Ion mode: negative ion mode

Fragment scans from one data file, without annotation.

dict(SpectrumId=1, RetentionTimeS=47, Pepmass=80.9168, masses=np.array([80.917]), heights=np.array([100]))

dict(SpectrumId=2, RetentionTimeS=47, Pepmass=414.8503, masses=np.array([92.928, 94.925, 96.020, 99.957, 167.021, 183.016, 224.980, 240.974, 298.903, 357.031]), heights=np.array([12, 4, 7, 4, 100, 60, 15, 8, 9, 25]))

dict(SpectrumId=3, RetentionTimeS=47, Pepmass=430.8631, masses=np.array([92.928, 94.925, 152.884, 154.026, 165.006, 167.021, 183.016, 197.032, 198.925, 200.921, 254.990, 256.987]), heights=np.array([11, 11, 5, 11, 5, 16, 7, 100, 9, 4, 15, 4]))

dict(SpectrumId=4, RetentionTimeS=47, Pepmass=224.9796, masses=np.array([167.021]), heights=np.array([100]))

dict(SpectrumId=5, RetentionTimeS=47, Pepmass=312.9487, masses=np.array([76.954, 78.951, 92.928, 94.925, 154.026, 165.005, 197.032, 200.922, 252.980]), heights=np.array([5, 7, 9, 4, 18, 8, 100, 20, 5]))

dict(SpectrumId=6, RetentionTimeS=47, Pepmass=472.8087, masses=np.array([60.898, 63.022, 92.928, 94.925, 105.005, 154.062, 183.016, 236.856, 238.213, 240.975, 244.812, 252.134, 287.033, 354.771, 357.030]), heights=np.array([26, 24, 85, 59, 26, 34, 100, 51, 35, 61, 29, 26, 28, 36, 31]))

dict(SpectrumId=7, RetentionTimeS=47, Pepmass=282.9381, masses=np.array([92.928, 150.887, 167.021, 224.956, 224.980]), heights=np.array([23, 4, 100, 6, 14]))

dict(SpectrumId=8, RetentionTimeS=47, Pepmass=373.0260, masses=np.array([92.928, 94.925, 96.020, 139.026, 140.010, 144.870, 154.026, 167.021, 183.016, 197.032, 198.925, 232.009, 254.991, 256.987, 330.021]), heights=np.array([10, 16, 8, 4, 8, 6, 7, 78, 57, 100, 15, 21, 16, 6, 6]))

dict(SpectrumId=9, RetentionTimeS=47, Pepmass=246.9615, masses=np.array([161.008, 189.003, 246.962]), heights=np.array([8, 100, 66]))

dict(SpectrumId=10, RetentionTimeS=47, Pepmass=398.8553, masses=np.array([92.928, 167.021, 224.980, 246.962]), heights=np.array([8, 100, 37, 5]))

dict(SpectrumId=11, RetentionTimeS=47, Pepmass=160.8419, masses=np.array([160.842]), heights=np.array([100]))

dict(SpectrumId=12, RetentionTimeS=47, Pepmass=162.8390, masses=np.array([89.024, 105.019, 162.839]), heights=np.array([1, 1, 100]))

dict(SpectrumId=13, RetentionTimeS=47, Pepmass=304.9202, masses=np.array([189.003, 246.962]), heights=np.array([27, 100]))

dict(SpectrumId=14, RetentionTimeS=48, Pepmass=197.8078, masses=np.array([160.842, 162.839, 197.808]), heights=np.array([18, 47, 100]))

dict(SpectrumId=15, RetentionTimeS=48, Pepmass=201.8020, masses=np.array([164.836, 166.833, 201.802]), heights=np.array([52, 15, 100]))

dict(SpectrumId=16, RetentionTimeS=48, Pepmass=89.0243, masses=np.array([71.014, 87.009, 89.024]), heights=np.array([1, 1, 100]))

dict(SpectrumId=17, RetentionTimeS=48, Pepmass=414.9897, masses=np.array([92.928, 96.020, 167.021, 183.016, 224.980, 240.974, 298.903, 356.862, 357.031]), heights=np.array([11, 6, 100, 60, 13, 7, 12, 7, 22]))

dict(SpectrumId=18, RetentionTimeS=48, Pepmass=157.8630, masses=np.array([122.894, 125.873, 157.863]), heights=np.array([4, 29, 100]))

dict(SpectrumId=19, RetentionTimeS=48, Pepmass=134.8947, masses=np.array([75.009, 92.025, 134.895]), heights=np.array([2, 1, 100]))

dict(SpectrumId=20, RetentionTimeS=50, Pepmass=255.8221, masses=np.array([219.845, 255.822]), heights=np.array([100, 8]))

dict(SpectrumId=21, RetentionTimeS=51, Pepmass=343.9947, masses=np.array([158.963, 183.994, 184.942, 200.973, 203.960, 212.026, 226.977, 227.984, 245.995, 253.991, 256.015, 274.026, 300.005, 343.995]), heights=np.array([5, 4, 9, 7, 3, 25, 4, 19, 14, 4, 49, 6, 78, 100]))

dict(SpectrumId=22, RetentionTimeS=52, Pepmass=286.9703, masses=np.array([92.928, 94.925, 167.021, 243.003, 286.970]), heights=np.array([12, 11, 100, 6, 4]))

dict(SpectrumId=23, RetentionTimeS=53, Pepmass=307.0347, masses=np.array([89.025, 144.982, 167.021, 189.003, 200.972, 214.988, 217.003, 218.983, 224.967, 232.998, 235.014, 246.961, 248.959, 307.035]), heights=np.array([17, 2, 7, 5, 2, 13, 16, 6, 2, 22, 39, 9, 8, 100]))

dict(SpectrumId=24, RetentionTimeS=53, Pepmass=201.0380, masses=np.array([89.024, 201.038]), heights=np.array([100, 17]))

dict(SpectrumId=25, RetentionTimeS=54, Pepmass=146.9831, masses=np.array([89.024, 146.983]), heights=np.array([100, 29]))

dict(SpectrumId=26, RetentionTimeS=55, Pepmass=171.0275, masses=np.array([78.959, 89.024, 171.028]), heights=np.array([6, 100, 4]))

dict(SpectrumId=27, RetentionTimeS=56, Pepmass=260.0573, masses=np.array([79.957, 89.024, 96.960, 119.050, 128.901, 140.010, 144.870, 148.044, 158.893, 161.948, 180.067, 199.007, 202.048, 215.002, 221.842, 223.839, 260.057]), heights=np.array([6, 100, 7, 7, 13, 12, 5, 55, 5, 4, 43, 26, 25, 10, 9, 6, 35]))

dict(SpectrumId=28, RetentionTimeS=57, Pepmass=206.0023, masses=np.array([148.044, 206.002]), heights=np.array([100, 42]))

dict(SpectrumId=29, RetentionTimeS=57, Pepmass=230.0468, masses=np.array([148.044, 230.047]), heights=np.array([100, 9]))

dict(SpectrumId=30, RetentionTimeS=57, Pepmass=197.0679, masses=np.array([127.051, 139.002, 140.047, 154.026, 154.062, 160.842, 161.843, 162.839, 197.068]), heights=np.array([7, 4, 4, 9, 5, 37, 6, 100, 12]))

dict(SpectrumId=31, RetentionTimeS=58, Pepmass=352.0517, masses=np.array([69.886, 86.077, 91.118, 94.925, 116.973, 130.088, 164.017, 170.884, 188.046, 195.967, 198.925, 220.028, 222.022, 234.859, 236.856, 239.988, 264.018, 294.043, 310.102, 342.953]), heights=np.array([9, 10, 10, 21, 37, 55, 10, 15, 100, 11, 28, 23, 11, 12, 11, 55, 20, 60, 11, 10]))

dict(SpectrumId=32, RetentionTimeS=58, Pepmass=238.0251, masses=np.array([163.040, 180.067, 202.049, 238.025]), heights=np.array([5, 100, 4, 42]))

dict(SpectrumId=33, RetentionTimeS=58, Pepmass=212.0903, masses=np.array([130.087, 212.091]), heights=np.array([100, 8]))

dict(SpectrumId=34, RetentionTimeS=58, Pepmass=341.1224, masses=np.array([92.928, 96.960, 130.087, 167.021, 188.046, 224.980]), heights=np.array([5, 4, 22, 14, 100, 5]))

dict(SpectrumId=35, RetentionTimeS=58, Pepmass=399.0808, masses=np.array([64.022, 73.946, 89.961, 92.928, 94.925, 122.838, 130.087, 152.944, 167.021, 188.046, 224.980, 227.253, 234.947, 246.004, 283.164]), heights=np.array([5, 5, 5, 89, 7, 5, 20, 7, 27, 100, 8, 6, 6, 6, 10]))

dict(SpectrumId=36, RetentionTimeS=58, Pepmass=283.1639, masses=np.array([92.928, 130.087, 167.021, 283.164]), heights=np.array([6, 100, 8, 32]))

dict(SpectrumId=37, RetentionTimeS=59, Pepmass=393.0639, masses=np.array([146.983, 190.043, 239.988, 276.922, 335.106, 393.064]), heights=np.array([4, 4, 100, 8, 52, 6]))

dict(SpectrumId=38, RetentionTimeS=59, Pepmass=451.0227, masses=np.array([94.925, 129.134, 133.921, 144.870, 152.839, 153.101, 236.953, 239.988, 243.983, 261.997, 335.106, 390.311]), heights=np.array([16, 7, 7, 9, 8, 8, 7, 100, 8, 8, 92, 8]))

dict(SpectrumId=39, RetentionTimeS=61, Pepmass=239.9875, masses=np.array([126.904, 130.087, 180.067, 182.917, 239.988]), heights=np.array([16, 2, 3, 3, 100]))

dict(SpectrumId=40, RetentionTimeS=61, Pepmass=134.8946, masses=np.array([134.895]), heights=np.array([100]))

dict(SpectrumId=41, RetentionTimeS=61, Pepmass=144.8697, masses=np.array([87.009, 101.024, 127.051, 144.870]), heights=np.array([1, 1, 1, 100]))

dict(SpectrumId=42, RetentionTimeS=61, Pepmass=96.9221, masses=np.array([78.959, 96.922]), heights=np.array([90, 100]))

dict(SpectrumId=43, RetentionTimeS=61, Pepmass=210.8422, masses=np.array([92.928, 94.925]), heights=np.array([100, 93]))

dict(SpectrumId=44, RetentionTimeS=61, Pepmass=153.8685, masses=np.array([62.063, 93.046, 101.950, 110.073, 121.163, 136.052, 137.036, 153.869]), heights=np.array([1, 3, 1, 2, 1, 1, 4, 100]))

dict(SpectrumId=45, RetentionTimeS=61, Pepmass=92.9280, masses=np.array([92.928]), heights=np.array([100]))

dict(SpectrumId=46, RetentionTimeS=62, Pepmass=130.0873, masses=np.array([130.087]), heights=np.array([100]))

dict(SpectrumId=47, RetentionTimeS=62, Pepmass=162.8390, masses=np.array([105.019, 119.050, 162.839]), heights=np.array([1, 1, 100]))

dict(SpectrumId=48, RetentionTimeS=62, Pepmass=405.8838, masses=np.array([138.015, 144.870, 146.867, 178.830, 183.016, 198.985, 253.991, 272.002, 289.967, 292.856, 294.043, 311.949]), heights=np.array([4, 17, 10, 4, 6, 4, 42, 6, 100, 14, 6, 5]))

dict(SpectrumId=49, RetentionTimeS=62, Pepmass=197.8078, masses=np.array([160.842, 162.839, 197.808]), heights=np.array([19, 49, 100]))

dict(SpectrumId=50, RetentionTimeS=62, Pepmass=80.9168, masses=np.array([80.917]), heights=np.array([100]))

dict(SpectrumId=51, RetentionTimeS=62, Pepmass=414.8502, masses=np.array([92.928, 94.925, 96.020, 99.957, 140.010, 150.887, 167.021, 183.016, 240.975, 298.904, 298.934, 357.031]), heights=np.array([17, 10, 9, 7, 4, 5, 26, 100, 10, 6, 4, 8]))
